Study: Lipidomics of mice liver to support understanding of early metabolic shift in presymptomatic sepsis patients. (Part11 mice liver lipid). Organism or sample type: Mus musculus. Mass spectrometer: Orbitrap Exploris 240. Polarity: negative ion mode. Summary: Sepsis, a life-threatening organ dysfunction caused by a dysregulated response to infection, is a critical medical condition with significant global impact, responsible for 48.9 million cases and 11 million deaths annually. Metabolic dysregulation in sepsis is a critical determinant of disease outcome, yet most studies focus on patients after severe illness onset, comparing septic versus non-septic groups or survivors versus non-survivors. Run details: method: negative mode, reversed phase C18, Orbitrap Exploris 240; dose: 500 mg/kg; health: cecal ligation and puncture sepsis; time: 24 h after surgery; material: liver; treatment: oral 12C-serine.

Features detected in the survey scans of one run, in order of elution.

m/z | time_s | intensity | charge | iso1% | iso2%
1074.521 | 419 | 2.4e5 | 1 | 65 | 23
960.536 | 419 | 9.3e4 | 1 | 80 | 43
348.984 | 419 | 9.0e4 | - | - | -
257.955 | 419 | 7.9e4 | - | - | -
1116.425 | 419 | 7.7e4 | - | - | -
940.473 | 419 | 6.4e4 | 1 | 72 | -
914.469 | 419 | 6.4e4 | - | - | -
986.469 | 420 | 3.1e5 | 1 | 60 | 21
924.498 | 420 | 2.8e5 | 1 | 51 | -
1054.457 | 420 | 1.5e5 | 1 | 58 | -
932.496 | 420 | 1.4e5 | 1 | 60 | -
494.106 | 420 | 9.0e4 | - | - | -
979.450 | 420 | 8.1e4 | 1 | 62 | -
950.497 | 420 | 1.4e5 | 1 | 49 | 32
239.949 | 420 | 1.4e5 | - | - | -
892.488 | 420 | 1.2e5 | 1 | 44 | 45
1048.439 | 420 | 1.0e5 | 1 | 56 | -
229.874 | 420 | 1.0e5 | - | - | -
954.478 | 420 | 9.2e4 | 1 | 75 | -
872.484 | 420 | 9.1e4 | 1 | 66 | -
467.189 | 420 | 8.8e4 | - | - | -
1204.478 | 420 | 7.1e4 | - | - | -
908.455 | 420 | 7.1e4 | - | - | -
1018.490 | 421 | 9.8e4 | - | - | -
976.451 | 421 | 8.4e4 | 1 | 62 | -
1122.445 | 421 | 8.1e4 | 1 | 51 | -
1143.512 | 421 | 7.0e4 | - | - | -
306.937 | 422 | 1.7e5 | - | - | -
502.137 | 422 | 1.5e5 | 1 | 32 | -
750.505 | 422 | 1.4e5 | 1 | 46 | -
308.908 | 422 | 9.4e4 | - | - | -
255.822 | 422 | 1.2e5 | - | - | -
246.965 | 422 | 6.7e4 | - | - | -
221.842 | 423 | 3.0e5 | - | - | -
207.837 | 423 | 1.7e5 | - | - | -
215.868 | 423 | 1.7e5 | - | - | -
217.865 | 423 | 1.1e5 | - | - | -
508.876 | 423 | 9.7e4 | - | - | -
492.109 | 423 | 9.6e4 | - | - | -
209.834 | 423 | 6.7e4 | - | - | -
242.943 | 424 | 3.8e5 | - | - | -
205.840 | 424 | 1.5e5 | - | - | -
261.892 | 424 | 1.2e5 | - | - | -
257.819 | 424 | 1.2e5 | - | - | -
288.936 | 425 | 2.2e5 | 1 | 18 | -
378.918 | 425 | 1.1e5 | - | - | -
700.492 | 425 | 1.1e5 | 1 | 43 | -
294.885 | 426 | 9.5e4 | - | - | -
372.901 | 426 | 1.7e5 | - | - | -
310.931 | 426 | 1.7e5 | - | - | -
229.921 | 426 | 9.1e4 | - | - | -
321.904 | 426 | 6.9e4 | - | - | -
226.966 | 427 | 6.7e4 | - | - | -
974.488 | 428 | 2.6e5 | 1 | 58 | 16
440.888 | 428 | 1.9e5 | - | - | -
1036.461 | 428 | 1.0e5 | 1 | 37 | -
434.872 | 428 | 9.1e4 | - | - | -
896.089 | 428 | 9.0e4 | 1 | 70 | 90
1104.448 | 428 | 8.6e4 | 1 | 58 | -
1110.467 | 428 | 8.6e4 | - | - | -
212.911 | 428 | 7.4e4 | - | - | -
790.538 | 428 | 3.1e5 | 1 | 48 | 14
912.519 | 428 | 2.7e5 | 1 | 47 | -
1042.477 | 428 | 1.5e5 | 1 | 48 | 22
828.507 | 428 | 1.5e5 | - | - | -
701.297 | 428 | 1.3e5 | 1 | 54 | 29
768.515 | 428 | 1.0e5 | 1 | 51 | -
248.900 | 428 | 8.8e4 | - | - | -
890.523 | 428 | 7.7e4 | 1 | 58 | -
859.198 | 428 | 7.1e4 | 1 | 53 | -
732.497 | 429 | 1.7e5 | 1 | 43 | -
767.519 | 429 | 1.2e5 | - | - | -
906.118 | 429 | 1.1e5 | 1 | 70 | 95
502.859 | 429 | 9.5e4 | - | - | -
860.504 | 429 | 7.9e4 | 1 | 78 | -
793.534 | 430 | 1.1e5 | - | - | -
248.960 | 430 | 9.2e4 | - | - | -
964.463 | 430 | 8.7e4 | - | - | -
543.224 | 430 | 8.9e4 | - | - | -
1011.494 | 430 | 8.9e4 | - | - | -
211.949 | 430 | 8.6e4 | - | - | -
1005.496 | 431 | 1.6e5 | - | - | -
1151.481 | 431 | 1.3e5 | 1 | 69 | 53
1089.508 | 431 | 8.5e4 | - | - | -
585.329 | 432 | 2.6e5 | 1 | 60 | -
943.508 | 432 | 2.1e5 | 1 | 47 | 34
969.511 | 432 | 2.1e5 | 1 | 95 | 33
1086.477 | 432 | 1.3e5 | - | - | -
1099.462 | 432 | 1.2e5 | 1 | 64 | -
571.469 | 432 | 1.1e5 | - | - | -
1027.480 | 432 | 8.1e4 | - | - | -
983.517 | 432 | 3.1e5 | 1 | 60 | -
622.466 | 432 | 2.2e5 | 1 | 46 | -
544.450 | 432 | 1.6e5 | - | - | -
973.521 | 432 | 1.4e5 | - | - | -
985.473 | 432 | 1.3e5 | - | - | -
999.529 | 432 | 1.2e5 | - | - | -
299.919 | 432 | 9.7e4 | - | - | -
911.529 | 432 | 8.9e4 | - | - | -
1092.493 | 432 | 7.9e4 | - | - | -
1024.504 | 433 | 3.0e5 | - | - | -
554.479 | 433 | 2.7e5 | 1 | 42 | -
1028.438 | 433 | 7.9e4 | - | - | -
343.995 | 434 | 1.9e5 | - | - | -
227.493 | 434 | 1.0e5 | - | - | -
988.533 | 434 | 1.0e5 | - | - | -
962.467 | 434 | 9.4e4 | - | - | -
861.550 | 434 | 1.4e5 | - | - | -
879.525 | 434 | 1.3e5 | - | - | -
833.504 | 434 | 1.1e5 | - | - | -
362.875 | 434 | 8.7e4 | - | - | -
825.504 | 435 | 1.3e5 | - | - | -
221.391 | 435 | 1.1e5 | - | - | -
949.440 | 435 | 1.8e5 | - | - | -
291.200 | 435 | 1.2e5 | - | - | -
903.594 | 435 | 9.8e4 | - | - | -
221.385 | 435 | 8.8e4 | - | - | -
960.539 | 436 | 1.1e5 | - | - | -
817.535 | 437 | 3.1e5 | 1 | 72 | -
492.362 | 437 | 1.9e5 | - | - | -
297.153 | 437 | 1.7e5 | - | - | -
227.495 | 437 | 1.2e5 | - | - | -
201.071 | 437 | 2.5e5 | - | - | -
902.590 | 437 | 2.0e5 | - | - | -
950.439 | 437 | 1.6e5 | - | - | -
910.439 | 437 | 1.5e5 | - | - | -
277.184 | 437 | 9.0e4 | - | - | -
206.643 | 437 | 7.4e4 | - | - | -
203.074 | 438 | 3.0e5 | - | - | -
421.226 | 438 | 2.2e5 | - | - | -
877.493 | 438 | 1.8e5 | - | - | -
586.330 | 439 | 7.9e4 | - | - | -
862.431 | 439 | 1.6e5 | - | - | -
924.486 | 440 | 3.7e5 | 1 | 60 | -
235.926 | 440 | 3.7e5 | - | - | -
231.932 | 440 | 3.1e5 | - | - | -
912.569 | 440 | 2.6e5 | - | - | -
907.433 | 440 | 2.1e5 | - | - | -
908.437 | 440 | 2.1e5 | - | - | -
767.531 | 440 | 2.0e5 | - | - | -
953.436 | 440 | 1.7e5 | - | - | -
916.433 | 440 | 1.4e5 | - | - | -
1021.423 | 440 | 1.0e5 | - | - | -
968.487 | 440 | 1.0e5 | - | - | -
896.487 | 441 | 3.4e5 | 1 | 54 | -
846.472 | 441 | 2.8e5 | 1 | 64 | -
878.522 | 441 | 2.3e5 | 1 | 51 | -
861.478 | 441 | 2.2e5 | - | - | -
910.524 | 441 | 2.0e5 | - | - | -
940.540 | 441 | 1.8e5 | - | - | -
876.490 | 441 | 2.9e5 | - | - | -
882.453 | 441 | 1.6e5 | 1 | 46 | -
966.409 | 441 | 7.4e4 | - | - | -
685.481 | 442 | 3.9e5 | 1 | 53 | 14
843.550 | 442 | 2.3e5 | - | - | -
1022.423 | 442 | 1.8e5 | 1 | 51 | -
1086.477 | 442 | 1.3e5 | - | - | -
946.491 | 442 | 9.6e4 | - | - | -
778.550 | 442 | 9.3e4 | - | - | -
820.467 | 443 | 2.8e5 | 1 | 44 | 45
962.535 | 443 | 2.4e5 | 1 | 59 | -
726.507 | 443 | 1.9e5 | 1 | 39 | -
1028.440 | 443 | 1.7e5 | 1 | 48 | -
1025.508 | 443 | 1.6e5 | - | - | -
966.470 | 443 | 1.3e5 | 1 | 72 | -
944.475 | 443 | 1.2e5 | - | - | -
746.513 | 443 | 1.1e5 | - | - | -
884.519 | 443 | 1.5e5 | - | - | -
1090.412 | 443 | 1.2e5 | 1 | 36 | -
1092.494 | 443 | 9.0e4 | - | - | -
239.903 | 443 | 8.4e4 | - | - | -
344.135 | 443 | 8.0e4 | - | - | -
1154.463 | 443 | 7.1e4 | - | - | -
976.429 | 444 | 9.0e4 | 1 | 58 | -
248.960 | 444 | 8.5e4 | - | - | -
252.996 | 445 | 1.5e5 | - | - | -
242.943 | 445 | 1.3e5 | - | - | -
215.868 | 445 | 1.2e5 | - | - | -
288.936 | 445 | 1.0e5 | - | - | -
992.476 | 445 | 9.1e4 | - | - | -
207.837 | 445 | 7.8e4 | - | - | -
308.908 | 445 | 6.6e4 | - | - | -
304.914 | 445 | 3.0e5 | - | - | -
988.547 | 445 | 2.4e5 | 1 | 49 | -
228.960 | 445 | 1.7e5 | - | - | -
844.547 | 445 | 1.6e5 | - | - | -
221.842 | 445 | 1.4e5 | - | - | -
271.007 | 445 | 1.3e5 | - | - | -
208.977 | 445 | 1.0e5 | - | - | -
502.138 | 445 | 9.9e4 | - | - | -
465.247 | 445 | 9.1e4 | - | - | -
914.460 | 445 | 8.8e4 | - | - | -
720.497 | 445 | 8.6e4 | - | - | -
973.511 | 445 | 7.4e4 | - | - | -
494.244 | 446 | 2.7e5 | 1 | 29 | -
341.049 | 446 | 2.2e5 | - | - | -
1118.507 | 446 | 1.1e5 | 1 | 63 | -
372.901 | 446 | 8.3e4 | - | - | -
310.931 | 446 | 6.8e4 | - | - | -
886.491 | 447 | 1.4e5 | - | - | -
904.540 | 447 | 1.4e5 | 1 | 61 | -
306.937 | 447 | 1.2e5 | - | - | -
815.505 | 447 | 1.1e5 | - | - | -
254.956 | 447 | 1.0e5 | - | - | -
1004.521 | 447 | 9.2e4 | - | - | -
211.949 | 447 | 8.7e4 | - | - | -
1112.492 | 447 | 7.5e4 | - | - | -
842.546 | 447 | 2.7e5 | - | - | -
219.845 | 447 | 2.2e5 | - | - | -
1050.520 | 447 | 2.2e5 | 1 | 67 | -
229.874 | 447 | 1.3e5 | - | - | -
902.505 | 447 | 1.3e5 | 1 | 80 | -
1054.455 | 447 | 1.2e5 | - | - | -
962.468 | 447 | 1.2e5 | 1 | 63 | -
512.166 | 447 | 1.2e5 | - | - | -
869.565 | 447 | 1.0e5 | - | - | -
504.135 | 447 | 9.5e4 | - | - | -
492.109 | 447 | 7.8e4 | - | - | -
229.920 | 447 | 7.8e4 | - | - | -
494.106 | 447 | 7.7e4 | - | - | -
911.534 | 447 | 7.6e4 | - | - | -
257.819 | 447 | 7.2e4 | - | - | -
440.888 | 447 | 7.2e4 | - | - | -
871.164 | 448 | 3.3e5 | 1 | 50 | 34
986.469 | 448 | 2.7e5 | 1 | 73 | -
1048.440 | 448 | 1.4e5 | - | - | -
239.949 | 448 | 1.4e5 | - | - | -
900.497 | 448 | 1.3e5 | - | - | -
926.502 | 448 | 1.2e5 | - | - | -
897.185 | 448 | 1.1e5 | 1 | 66 | -
877.478 | 448 | 1.0e5 | - | - | -
1030.457 | 448 | 6.8e4 | - | - | -
936.458 | 448 | 6.4e4 | - | - | -
869.165 | 448 | 2.9e5 | 1 | 81 | -
570.466 | 448 | 2.4e5 | 1 | 50 | -
929.538 | 448 | 2.2e5 | 1 | 48 | -
833.512 | 448 | 1.6e5 | - | - | -
597.485 | 448 | 1.5e5 | - | - | -
848.481 | 448 | 1.4e5 | 1 | 35 | -
872.486 | 448 | 1.2e5 | 1 | 78 | -
903.149 | 448 | 1.2e5 | - | - | -
991.503 | 448 | 1.2e5 | - | - | -
896.184 | 448 | 1.1e5 | - | - | -
734.535 | 448 | 1.0e5 | - | - | -
711.497 | 448 | 7.4e4 | - | - | -
648.482 | 449 | 3.8e5 | 1 | 52 | -
748.136 | 449 | 3.4e5 | - | - | -
815.178 | 449 | 2.0e5 | - | - | -
947.182 | 449 | 1.8e5 | 1 | 83 | 102
1068.494 | 449 | 1.2e5 | 1 | 60 | -
970.492 | 449 | 7.3e4 | - | - | -
864.571 | 450 | 2.6e5 | 1 | 53 | -
816.179 | 450 | 1.7e5 | - | - | -
895.485 | 450 | 1.3e5 | - | - | -
856.589 | 450 | 8.6e4 | - | - | -
1130.464 | 450 | 7.8e4 | - | - | -
966.555 | 450 | 7.6e4 | - | - | -
986.530 | 450 | 6.5e4 | - | - | -
984.534 | 450 | 1.0e5 | - | - | -
790.577 | 450 | 8.7e4 | - | - | -
950.494 | 451 | 2.5e5 | 1 | 47 | 44
377.273 | 451 | 1.6e5 | - | - | -
989.495 | 451 | 1.1e5 | - | - | -
727.108 | 452 | 3.7e5 | 1 | 62 | 51
581.498 | 452 | 3.3e5 | - | - | -
917.543 | 452 | 2.4e5 | - | - | -
993.487 | 452 | 1.6e5 | - | - | -
749.135 | 452 | 1.4e5 | - | - | -
1018.485 | 452 | 9.4e4 | - | - | -
227.495 | 452 | 1.2e5 | - | - | -
1016.477 | 452 | 1.1e5 | - | - | -
802.433 | 454 | 2.9e5 | - | - | -
870.492 | 454 | 1.1e5 | - | - | -
200.637 | 454 | 1.1e5 | - | - | -
201.071 | 454 | 2.2e5 | - | - | -
743.537 | 455 | 2.8e5 | - | - | -
200.643 | 455 | 2.3e5 | - | - | -
200.894 | 455 | 1.3e5 | - | - | -
803.484 | 456 | 3.6e5 | - | - | -
742.537 | 456 | 3.3e5 | - | - | -
836.545 | 456 | 2.3e5 | - | - | -
203.074 | 456 | 2.0e5 | - | - | -
758.191 | 456 | 9.1e4 | - | - | -
936.539 | 456 | 2.3e5 | - | - | -
948.491 | 456 | 1.4e5 | - | - | -
445.085 | 456 | 1.0e5 | - | - | -
855.525 | 457 | 3.2e5 | - | - | -
993.485 | 457 | 1.5e5 | - | - | -
200.888 | 457 | 8.5e4 | - | - | -
449.312 | 457 | 8.3e4 | - | - | -
934.523 | 458 | 3.9e5 | - | - | -
593.122 | 458 | 1.9e5 | - | - | -
837.547 | 458 | 1.5e5 | - | - | -
495.244 | 458 | 8.9e4 | - | - | -
505.052 | 458 | 8.8e4 | - | - | -
445.238 | 458 | 7.4e4 | - | - | -
757.190 | 458 | 7.0e4 | - | - | -
886.520 | 459 | 3.9e5 | 1 | 65 | -
1016.481 | 459 | 1.5e5 | - | - | -
949.505 | 459 | 1.1e5 | - | - | -
821.552 | 459 | 1.0e5 | - | - | -
667.178 | 459 | 8.3e4 | - | - | -
939.481 | 459 | 6.6e4 | - | - | -
916.540 | 460 | 3.8e5 | - | - | -
607.328 | 460 | 3.2e5 | - | - | -
876.574 | 460 | 1.2e5 | 1 | 41 | -
935.527 | 460 | 1.2e5 | - | - | -
955.516 | 460 | 1.1e5 | - | - | -
994.491 | 460 | 9.3e4 | - | - | -
871.496 | 460 | 7.8e4 | - | - | -
922.493 | 460 | 2.8e5 | 1 | 40 | 42
1007.535 | 460 | 2.0e5 | 1 | 64 | -
990.483 | 460 | 1.5e5 | - | - | -
918.541 | 460 | 1.5e5 | - | - | -
952.491 | 460 | 1.2e5 | - | - | -
937.541 | 460 | 1.2e5 | - | - | -
1061.475 | 460 | 9.8e4 | - | - | -
417.207 | 460 | 8.2e4 | - | - | -
222.985 | 460 | 7.5e4 | - | - | -
1046.497 | 460 | 7.1e4 | - | - | -
1062.477 | 461 | 2.7e5 | 1 | 48 | 30
984.526 | 461 | 1.4e5 | 1 | 81 | -
989.494 | 461 | 1.2e5 | - | - | -
465.247 | 461 | 1.1e5 | - | - | -
535.288 | 461 | 1.0e5 | - | - | -
565.281 | 461 | 9.4e4 | - | - | -
875.159 | 461 | 6.9e4 | - | - | -
970.496 | 461 | 6.5e4 | - | - | -
1068.493 | 462 | 2.6e5 | - | - | -
608.331 | 462 | 1.4e5 | - | - | -
938.466 | 462 | 1.3e5 | - | - | -
1084.472 | 462 | 9.1e4 | 1 | 90 | 65
1136.482 | 462 | 8.4e4 | - | - | -
347.020 | 462 | 8.3e4 | - | - | -
252.997 | 462 | 2.1e5 | - | - | -
954.510 | 462 | 1.8e5 | - | - | -
1130.462 | 462 | 1.7e5 | 1 | 46 | 30
928.505 | 462 | 1.4e5 | 1 | 45 | -
873.159 | 462 | 9.8e4 | - | - | -
1018.487 | 462 | 9.4e4 | - | - | -
991.485 | 462 | 8.8e4 | 1 | 81 | -
1006.459 | 462 | 8.0e4 | 1 | 84 | -
851.563 | 462 | 7.8e4 | - | - | -
204.974 | 463 | 1.8e5 | - | - | -
1006.522 | 463 | 1.5e5 | - | - | -
208.977 | 463 | 1.4e5 | - | - | -
207.976 | 463 | 3.5e5 | - | - | -
1069.497 | 463 | 1.4e5 | 1 | 42 | -
944.490 | 463 | 1.1e5 | - | - | -
341.049 | 464 | 3.0e5 | 1 | 12 | -
850.559 | 464 | 1.4e5 | - | - | -
254.956 | 464 | 1.2e5 | - | - | -
980.524 | 464 | 9.6e4 | 1 | 63 | -
1089.496 | 464 | 8.2e4 | - | - | -
257.955 | 464 | 7.3e4 | - | - | -
318.023 | 464 | 7.2e4 | - | - | -
300.013 | 464 | 6.7e4 | - | - | -
258.952 | 464 | 6.4e4 | - | - | -
964.546 | 465 | 3.5e5 | 1 | 53 | 19
1094.508 | 465 | 1.7e5 | 1 | 56 | -
1032.530 | 465 | 1.1e5 | 1 | 76 | -
1156.477 | 465 | 9.4e4 | 1 | 65 | -
372.901 | 465 | 8.6e4 | - | - | -
1042.495 | 465 | 8.3e4 | - | - | -
756.479 | 465 | 7.8e4 | - | - | -
761.581 | 465 | 7.7e4 | 1 | 52 | -
225.002 | 465 | 6.7e4 | - | - | -
1162.493 | 465 | 6.6e4 | 1 | 50 | -
1026.520 | 465 | 3.8e5 | 1 | 52 | 17
820.549 | 465 | 2.7e5 | - | - | -
845.566 | 465 | 1.9e5 | 1 | 49 | -
211.949 | 465 | 1.0e5 | - | - | -
956.519 | 465 | 8.1e4 | - | - | -
440.888 | 465 | 7.7e4 | - | - | -
843.167 | 465 | 7.6e4 | 1 | 81 | -
832.587 | 466 | 1.1e5 | - | - | -
271.921 | 466 | 8.1e4 | - | - | -
976.510 | 466 | 7.7e4 | - | - | -
1010.544 | 466 | 7.2e4 | 1 | 54 | -
217.865 | 466 | 6.7e4 | - | - | -
912.536 | 467 | 1.8e5 | 1 | 71 | -
977.767 | 467 | 9.5e4 | - | - | -
828.656 | 467 | 8.2e4 | - | - | -
1088.492 | 467 | 1.2e5 | - | - | -
948.508 | 467 | 1.2e5 | - | - | -
1016.491 | 467 | 9.0e4 | - | - | -
580.495 | 467 | 8.4e4 | - | - | -
744.139 | 468 | 3.3e5 | - | - | -
880.538 | 468 | 2.3e5 | 1 | 61 | 27
942.555 | 468 | 1.3e5 | 1 | 73 | -
1019.498 | 468 | 6.5e4 | - | - | -
1496.069 | 469 | 1.8e5 | 1 | 77 | 38
990.550 | 469 | 8.8e4 | - | - | -
291.200 | 469 | 7.6e4 | - | - | -
833.189 | 469 | 1.5e5 | - | - | -
567.088 | 469 | 1.3e5 | - | - | -
926.429 | 469 | 1.2e5 | - | - | -
838.479 | 469 | 1.2e5 | - | - | -
962.553 | 469 | 1.1e5 | 1 | 47 | -
521.083 | 469 | 9.2e4 | - | - | -
